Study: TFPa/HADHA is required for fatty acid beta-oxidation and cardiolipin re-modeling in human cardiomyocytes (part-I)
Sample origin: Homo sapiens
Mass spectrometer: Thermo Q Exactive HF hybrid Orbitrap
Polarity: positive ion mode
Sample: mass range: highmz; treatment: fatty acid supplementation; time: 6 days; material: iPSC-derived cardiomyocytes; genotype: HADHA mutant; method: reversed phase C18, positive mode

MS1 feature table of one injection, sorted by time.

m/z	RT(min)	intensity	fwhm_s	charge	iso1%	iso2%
1791.152	4.71	1.1e5	2	1	135	-
1446.057	4.71	1.1e5	3	1	85	66
1654.086	4.71	9.2e4	3	-	-	-
1637.563	4.71	7.8e4	3	-	-	-
1424.066	4.71	7.1e4	2	-	-	-
1612.559	4.71	6.6e4	3	1	99	58
1413.274	4.71	6.3e4	2	-	-	-
1683.069	4.71	6.3e4	4	-	-	-
1601.565	4.71	6.0e4	4	-	-	-
1627.564	4.71	5.2e4	3	-	-	-
1630.087	4.71	5.1e4	3	-	-	-
1649.570	4.71	4.2e4	5	1	114	-
1617.552	4.71	4.1e4	3	-	-	-
1496.106	4.72	4.1e5	3	1	94	-
1565.043	4.72	2.9e5	3	1	84	-
1587.039	4.72	2.5e5	2	1	76	-
1777.136	4.72	1.9e5	3	1	28	-
1818.081	4.72	1.5e5	2	1	72	-
1631.044	4.72	1.0e5	4	-	-	-
1578.065	4.72	8.9e4	6	-	-	-
1633.064	4.72	8.1e4	6	1	92	-
1841.070	4.72	7.7e4	2	1	59	-
1259.790	4.72	6.4e4	2	-	-	-
1586.047	4.72	6.3e4	3	-	-	-
1713.554	4.72	6.0e4	2	1	95	-
1822.121	4.72	5.2e4	3	1	112	-
1284.793	4.72	5.0e4	3	-	-	-
1260.293	4.72	4.9e4	3	-	-	-
1581.024	4.72	4.7e4	4	1	92	-
1679.103	4.72	4.7e4	4	-	-	-
1704.059	4.72	4.4e4	3	-	-	-
1428.039	4.72	4.3e4	2	1	95	-
1686.093	4.72	4.0e4	5	-	-	-
1652.560	4.72	3.9e4	4	-	-	-
1613.099	4.74	1.1e5	2	-	-	-
1439.823	4.74	1.1e5	3	1	79	38
1771.083	4.74	9.0e4	6	-	-	-
1773.096	4.74	7.4e4	2	-	-	-
1500.071	4.74	6.5e4	1	-	-	-
1792.035	4.74	5.8e4	3	-	-	-
1682.073	4.74	5.5e4	5	-	-	-
1684.074	4.74	5.5e4	7	-	-	-
1579.064	4.74	4.4e4	3	-	-	-
1715.028	4.74	3.8e4	1	-	-	-
1685.100	4.75	5.8e4	5	-	-	-
1728.546	4.75	3.5e4	2	-	-	-
1612.093	4.75	1.5e5	4	-	-	-
1559.047	4.75	1.2e5	2	1	84	50
1661.100	4.75	9.7e4	6	-	-	-
1671.055	4.75	7.0e4	1	-	-	-
1732.070	4.75	6.9e4	4	1	74	-
1562.083	4.75	6.1e4	2	-	-	-
1417.839	4.75	5.8e4	3	1	77	-
1729.021	4.75	5.8e4	1	1	103	-
1732.572	4.75	5.5e4	1	-	-	-
1299.794	4.75	4.3e4	2	2	105	-
1742.555	4.75	4.2e4	3	1	152	-
1335.789	4.75	3.9e4	4	-	-	-
1739.557	4.75	3.8e4	3	1	156	-
1558.031	4.75	3.5e4	1	-	-	-
1709.551	4.75	3.5e4	2	-	-	-
1721.567	4.75	3.3e4	2	-	-	-
1703.535	4.75	3.3e4	2	1	106	-
1672.082	4.75	3.7e5	2	-	-	-
1623.067	4.75	2.4e5	2	1	87	-
1573.046	4.75	1.4e5	2	1	106	-
1647.064	4.75	7.3e4	4	-	-	-
1754.046	4.75	5.9e4	2	1	117	-
1707.071	4.75	5.7e4	2	-	-	-
1763.047	4.75	4.8e4	2	-	-	-
1754.556	4.75	4.8e4	2	2	145	-
1670.025	4.75	4.4e4	2	-	-	-
1694.540	4.75	3.6e4	1	1	135	102
1695.065	4.76	3.5e5	2	-	-	-
1717.046	4.76	1.7e5	3	1	158	-
1740.038	4.76	1.6e5	3	-	-	-
1741.011	4.76	1.3e5	2	1	43	67
1525.029	4.76	6.0e4	2	1	87	-
1597.045	4.76	5.6e4	2	-	-	-
1205.746	4.76	5.0e4	2	1	73	-
1765.541	4.76	5.0e4	2	-	-	-
1667.019	4.76	4.5e4	2	1	100	-
1646.033	4.76	4.0e4	4	-	-	-
1709.075	4.76	3.9e4	3	-	-	-
1760.023	4.76	3.7e4	2	-	-	-
1682.541	4.76	3.4e4	2	1	95	-
1691.553	4.76	3.4e4	1	-	-	-
1674.347	4.76	3.3e4	2	-	-	-
1739.032	4.76	7.9e4	3	-	-	-
1600.065	4.76	7.3e4	7	-	-	-
1585.061	4.76	6.2e4	3	-	-	-
1336.291	4.76	4.0e4	3	2	82	-
1299.287	4.76	3.7e4	2	1	122	-
1728.109	4.76	1.0e5	4	-	-	-
1765.046	4.76	5.8e4	3	1	121	-
1706.055	4.76	5.7e4	6	-	-	-
1731.565	4.76	5.5e4	3	-	-	-
1605.086	4.76	5.0e4	5	-	-	-
1552.039	4.76	5.0e4	1	-	-	-
1753.547	4.76	4.8e4	2	-	-	-
1681.064	4.76	4.7e4	6	-	-	-
1693.011	4.76	4.2e4	2	-	-	-
1693.544	4.76	4.1e4	4	2	215	-
1777.013	4.76	4.0e4	3	-	-	-
1729.552	4.76	4.0e4	3	2	150	-
1324.288	4.76	3.5e4	2	2	146	-
1687.552	4.76	3.4e4	3	-	-	-
1255.780	4.76	3.4e4	3	-	-	-
1654.551	4.76	3.4e4	1	-	-	-
1662.547	4.76	3.3e4	1	-	-	-
1522.121	4.77	3.7e5	3	1	101	-
1768.068	4.77	2.9e5	4	1	92	50
1568.082	4.77	2.6e5	2	-	-	-
1508.124	4.77	2.5e5	2	1	82	40
1591.061	4.77	2.4e5	1	1	77	-
1745.083	4.77	2.4e5	4	-	-	-
1461.141	4.77	2.1e5	3	1	89	-
1613.060	4.77	1.8e5	2	1	66	-
1790.056	4.77	1.6e5	4	1	85	-
1702.101	4.77	1.5e5	4	1	48	-
1722.091	4.77	1.4e5	2	-	-	-
1767.059	4.77	1.3e5	3	-	-	-
1657.073	4.77	9.1e4	6	1	86	-
1590.051	4.77	8.3e4	1	-	-	-
1789.048	4.77	6.1e4	2	-	-	-
1768.570	4.77	5.7e4	4	-	-	-
1757.064	4.77	5.5e4	3	-	-	-
1713.068	4.77	5.2e4	3	-	-	-
1761.048	4.77	4.8e4	3	-	-	-
1226.804	4.77	4.7e4	3	1	88	-
1755.544	4.77	4.6e4	2	1	136	-
1779.556	4.77	4.4e4	4	-	-	-
1460.063	4.77	4.3e4	2	-	-	-
1726.559	4.77	4.3e4	4	-	-	-
1779.043	4.77	4.2e4	3	-	-	-
1257.790	4.77	4.0e4	1	2	102	-
1527.130	4.77	4.0e4	2	-	-	-
1269.287	4.77	3.9e4	2	-	-	-
1715.561	4.77	3.8e4	3	2	206	-
1349.798	4.77	3.6e4	2	2	126	-
1699.549	4.77	3.6e4	3	1	129	-
1474.116	4.77	3.5e4	3	-	-	-
1247.292	4.77	3.5e4	2	-	-	-
1282.788	4.77	3.5e4	2	-	-	-
1745.557	4.77	3.3e4	2	-	-	-
1663.073	4.77	3.6e5	2	1	93	52
1486.078	4.77	2.9e5	2	1	83	-
1617.077	4.77	9.5e4	1	-	-	-
1666.080	4.77	8.4e4	2	-	-	-
1816.062	4.77	7.4e4	2	-	-	-
1782.585	4.77	7.1e4	2	-	-	-
1664.565	4.77	6.2e4	2	2	297	-
1272.297	4.77	6.2e4	2	1	85	-
1783.077	4.77	5.3e4	2	-	-	-
1420.039	4.77	5.1e4	2	1	118	-
1794.590	4.77	5.0e4	2	2	176	-
1302.280	4.77	3.8e4	2	-	-	-
1660.560	4.77	3.4e4	2	-	-	-
1818.082	4.78	3.8e5	3	1	107	64
1741.131	4.78	1.7e5	6	1	99	61
1840.063	4.78	1.3e5	2	1	155	80
1710.092	4.78	6.2e4	6	1	74	80
1534.113	4.79	3.2e5	3	1	51	-
1719.142	4.79	1.6e5	2	1	108	-
1688.118	4.79	1.4e5	2	1	90	68
1464.312	4.79	8.2e4	3	1	106	-
1477.106	4.79	6.1e4	3	-	-	-
1559.127	4.79	5.9e4	3	1	103	-
1828.039	4.79	5.8e4	2	-	-	-
1767.147	4.80	4.1e5	3	1	98	54
1772.102	4.80	3.6e5	4	1	113	-
1812.069	4.80	1.3e5	3	1	101	75
1557.107	4.80	7.4e4	3	-	-	-
1583.124	4.81	2.1e5	2	1	90	-
1555.089	4.81	6.8e4	4	-	-	-
1494.065	4.82	1.9e5	3	-	-	-
1817.156	4.82	1.2e5	2	-	-	-
1635.083	4.83	4.3e5	5	-	-	-
1637.086	4.83	3.5e5	6	-	-	-
1618.101	4.83	3.2e5	2	-	-	-
1511.153	4.83	3.1e5	4	1	74	-
1640.157	4.83	2.6e5	2	-	-	-
1573.139	4.83	2.1e5	2	-	-	-
1601.054	4.83	2.1e5	2	-	-	-
1552.125	4.83	2.0e5	2	-	-	-
1485.141	4.83	1.8e5	3	1	75	-
1526.135	4.83	1.6e5	3	-	-	-
1520.124	4.83	1.2e5	3	-	-	-
1713.091	4.83	1.2e5	4	1	150	-
1565.942	4.84	3.8e5	3	-	-	-
1514.889	4.84	3.3e5	3	-	-	-
1627.090	4.84	2.5e5	15	-	-	-
1439.148	4.84	1.4e5	4	-	-	-
1566.581	4.86	3.0e5	3	-	-	-
1525.142	4.86	2.7e5	5	-	-	-
1718.126	4.86	2.4e5	4	-	-	-
1591.595	4.86	2.3e5	3	-	-	-
1955.401	4.86	2.1e5	6	-	-	-
1639.104	4.86	1.9e5	3	-	-	-
1978.379	4.86	1.6e5	2	-	-	-
